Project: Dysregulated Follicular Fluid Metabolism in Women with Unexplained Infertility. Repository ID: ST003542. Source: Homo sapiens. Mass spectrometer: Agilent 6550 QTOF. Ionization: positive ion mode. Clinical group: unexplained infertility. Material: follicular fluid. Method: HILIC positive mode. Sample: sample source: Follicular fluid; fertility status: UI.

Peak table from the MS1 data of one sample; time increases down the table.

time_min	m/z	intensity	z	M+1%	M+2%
6.37	367.2041	7.8e3	-	-	-
6.37	301.2320	7.8e3	-	-	-
6.37	446.2396	7.7e3	-	-	-
6.37	201.1692	7.7e3	-	-	-
6.37	360.2678	7.6e3	-	-	-
6.37	111.0903	7.5e3	-	-	-
6.37	420.2610	7.4e3	-	-	-
6.37	272.2068	6.8e3	-	-	-
6.37	506.2716	6.6e3	-	-	-
6.37	238.1095	6.3e3	-	-	-
6.37	170.1272	6.1e3	-	-	-
6.37	633.3681	5.8e3	-	-	-
6.37	256.1209	5.6e3	-	-	-
6.37	576.3445	5.5e3	-	-	-
6.37	303.2477	5.3e3	-	-	-
6.37	367.2361	5.3e3	-	-	-
6.37	518.2750	5.0e3	-	-	-
6.37	607.3504	5.0e3	-	-	-
6.37	130.0853	3.9e3	-	-	-
6.42	564.3140	1.1e4	-	-	-
6.42	539.3147	1.1e4	-	-	-
6.42	236.1468	1.1e4	-	-	-
6.42	164.9283	1.0e4	-	-	-
6.42	610.3148	9.4e3	-	-	-
6.42	549.3034	9.3e3	-	-	-
6.42	551.2816	9.2e3	-	-	-
6.42	637.3642	8.3e3	-	-	-
6.42	435.2358	8.2e3	-	-	-
6.42	651.3796	8.1e3	-	-	-
6.42	624.3356	8.0e3	-	-	-
6.42	592.3427	7.9e3	-	-	-
6.42	510.2559	7.7e3	-	-	-
6.42	636.3393	7.5e3	-	-	-
6.42	653.3622	7.5e3	-	-	-
6.42	245.0618	7.5e3	-	-	-
6.42	425.2539	7.2e3	-	-	-
6.42	161.1633	7.0e3	-	-	-
6.42	594.3558	6.7e3	-	-	-
6.42	679.3769	6.6e3	-	-	-
6.42	550.3344	6.4e3	-	-	-
6.42	610.3514	6.4e3	-	-	-
6.42	579.3247	6.3e3	-	-	-
6.42	639.3801	6.0e3	-	-	-
6.42	665.3593	6.0e3	-	-	-
6.42	667.3763	6.0e3	-	-	-
6.42	649.3667	5.7e3	-	-	-
6.42	535.3193	5.3e3	-	-	-
6.42	127.0851	5.1e3	-	-	-
6.42	520.3256	5.1e3	-	-	-
6.42	621.3713	5.0e3	-	-	-
6.42	307.1668	4.2e3	-	-	-
6.47	266.1189	8.5e3	-	-	-
6.47	198.1220	7.4e3	-	-	-
6.47	523.3185	7.3e3	-	-	-
6.47	154.1324	5.4e3	-	-	-
6.53	782.5619	1.1e4	-	-	-
6.53	154.0956	7.7e3	-	-	-
6.53	406.1525	6.9e3	-	-	-
6.53	432.1494	4.5e3	-	-	-
6.53	311.1932	4.4e3	-	-	-
6.53	812.6079	4.0e3	-	-	-
6.53	312.1977	3.6e3	-	-	-
6.53	473.2613	3.5e3	-	-	-
6.53	600.3524	3.2e3	-	-	-
6.53	267.1280	3.2e3	-	-	-
6.53	242.1268	3.1e3	-	-	-
6.53	215.1414	2.9e3	-	-	-
6.53	811.5967	2.7e3	-	-	-
6.59	382.2448	3.2e3	-	-	-
6.66	194.1159	1.1e4	-	-	-
6.72	129.1008	9.2e3	-	-	-
6.79	241.1541	1.1e4	-	-	-
6.79	124.0382	8.4e3	-	-	-
6.79	202.1785	3.5e3	-	-	-
6.87	376.2306	2.6e3	-	-	-
6.93	220.1527	4.0e3	-	-	-
6.93	434.2721	3.4e3	-	-	-
6.93	316.2064	3.1e3	-	-	-
6.93	432.2744	3.1e3	-	-	-
6.93	246.2404	2.9e3	-	-	-
6.93	391.2795	2.9e3	-	-	-
6.98	568.3432	9.2e3	-	-	-
6.98	426.2701	8.6e3	1	42	-
6.98	552.3431	6.2e3	-	-	-
6.98	230.2456	5.9e3	-	-	-
6.98	338.3387	5.6e3	-	-	-
6.98	565.5613	5.6e3	1	42	-
6.98	574.3252	5.3e3	-	-	-
6.98	309.1795	5.1e3	-	-	-
6.98	540.3427	5.0e3	-	-	-
6.98	451.2268	4.9e3	-	-	-
6.98	531.4025	4.1e3	-	-	-
6.98	231.1431	3.6e3	-	-	-
6.98	485.2877	3.5e3	-	-	-
6.98	295.1653	3.3e3	-	-	-
6.98	534.3339	2.9e3	-	-	-
6.98	304.2974	2.8e3	-	-	-
6.98	482.3079	2.7e3	-	-	-
7.05	219.0810	8.2e3	-	-	-
7.05	538.3290	7.4e3	-	-	-
7.05	454.1184	7.3e3	-	-	-
7.05	455.2858	6.4e3	-	-	-
7.05	289.1183	6.3e3	-	-	-
7.05	136.0602	6.2e3	-	-	-
7.05	218.2183	5.6e3	-	-	-
7.05	218.0823	5.3e3	-	-	-
7.05	197.0976	5.0e3	-	-	-
7.05	481.2974	4.8e3	-	-	-
7.05	139.0486	4.5e3	-	-	-
7.05	267.1323	4.1e3	-	-	-
7.05	250.9854	4.1e3	-	-	-
7.05	184.1058	3.8e3	-	-	-
7.05	394.2090	3.6e3	-	-	-
7.05	480.2825	3.4e3	-	-	-
7.05	317.1116	3.2e3	-	-	-
7.05	324.1589	3.1e3	-	-	-
7.05	402.1641	3.0e3	-	-	-
7.05	469.3116	2.9e3	-	-	-
7.05	381.0775	2.6e3	-	-	-
7.05	622.3592	2.4e3	-	-	-
7.05	376.1864	2.4e3	-	-	-
7.11	380.1859	1.1e4	-	-	-
7.11	156.1112	8.6e3	-	-	-
7.11	102.0539	8.0e3	-	-	-
7.11	537.5302	7.7e3	1	33	-
7.11	137.0251	7.0e3	-	-	-
7.11	135.0095	6.7e3	-	-	-
7.11	191.0728	6.4e3	-	-	-
7.11	479.2944	5.6e3	-	-	-
7.11	174.0853	3.9e3	-	-	-
7.11	476.2936	2.8e3	-	-	-
7.11	605.3692	2.7e3	-	-	-
7.11	410.2750	2.7e3	-	-	-
7.11	591.3521	2.7e3	-	-	-
7.17	597.3688	1.1e4	1	33	-
7.17	189.1319	1.1e4	-	-	-
7.17	625.3673	9.0e3	1	39	-
7.17	158.0911	8.6e3	-	-	-
7.17	668.4065	8.2e3	-	-	-
7.17	161.1274	6.9e3	-	-	-
7.17	609.3677	6.5e3	1	49	-
7.17	611.3833	6.0e3	1	43	-
7.17	623.3828	5.4e3	1	48	-
7.17	682.4209	4.6e3	-	-	-
7.17	694.4206	4.6e3	-	-	-
7.17	696.4105	4.5e3	-	-	-
7.17	680.4012	4.5e3	-	-	-
7.17	607.3560	4.5e3	-	-	-
7.17	640.4009	4.0e3	-	-	-
7.17	527.3286	3.8e3	-	-	-
7.17	652.4032	3.8e3	-	-	-
7.17	753.4593	3.3e3	-	-	-
7.17	563.2834	2.8e3	-	-	-
7.17	447.1860	2.7e3	-	-	-
7.17	553.3476	2.5e3	-	-	-
7.28	217.1529	4.9e3	-	-	-
7.43	399.2233	7.4e3	-	-	-
7.48	452.1903	7.0e3	-	-	-
7.48	467.2135	5.0e3	-	-	-
7.48	410.2098	4.8e3	-	-	-
7.54	554.3285	1.1e4	-	-	-
7.54	130.0949	7.9e3	-	-	-
7.54	299.0414	7.5e3	-	-	-
7.54	115.0857	6.6e3	-	-	-
7.54	552.3402	4.7e3	-	-	-
7.54	540.3459	4.4e3	-	-	-
7.54	455.2670	3.6e3	-	-	-
7.54	576.3148	3.0e3	-	-	-
7.54	548.3149	2.9e3	-	-	-
7.54	498.3372	2.7e3	-	-	-
7.54	367.2333	2.5e3	-	-	-
7.54	624.3338	2.4e3	-	-	-
7.54	606.3225	2.3e3	-	-	-
7.54	229.1628	2.2e3	-	-	-
7.60	141.0646	6.5e3	-	-	-
7.60	365.1028	6.0e3	-	-	-
7.60	376.1484	5.6e3	-	-	-
7.60	247.1081	5.1e3	-	-	-
7.60	553.3821	3.5e3	-	-	-
7.60	218.2129	3.1e3	-	-	-
7.60	276.1411	2.6e3	-	-	-
7.60	282.1512	2.5e3	-	-	-
7.65	208.0410	1.0e4	-	-	-
7.65	321.0872	9.5e3	-	-	-
7.65	347.1238	5.5e3	-	-	-
7.65	404.0640	5.4e3	-	-	-
7.65	202.2249	4.3e3	-	-	-
7.65	309.0957	4.0e3	-	-	-
7.65	485.2858	3.6e3	-	-	-
7.65	382.2035	3.2e3	-	-	-
7.65	132.0748	2.9e3	-	-	-
7.65	780.5435	2.6e3	-	-	-
7.65	563.2851	2.4e3	-	-	-
7.65	371.2119	2.3e3	-	-	-
7.65	533.3070	2.3e3	-	-	-
7.65	231.0822	2.1e3	-	-	-
7.73	276.0874	9.6e3	-	-	-
7.73	252.1059	6.4e3	-	-	-
7.73	216.0853	5.4e3	-	-	-
7.73	365.2177	4.5e3	-	-	-
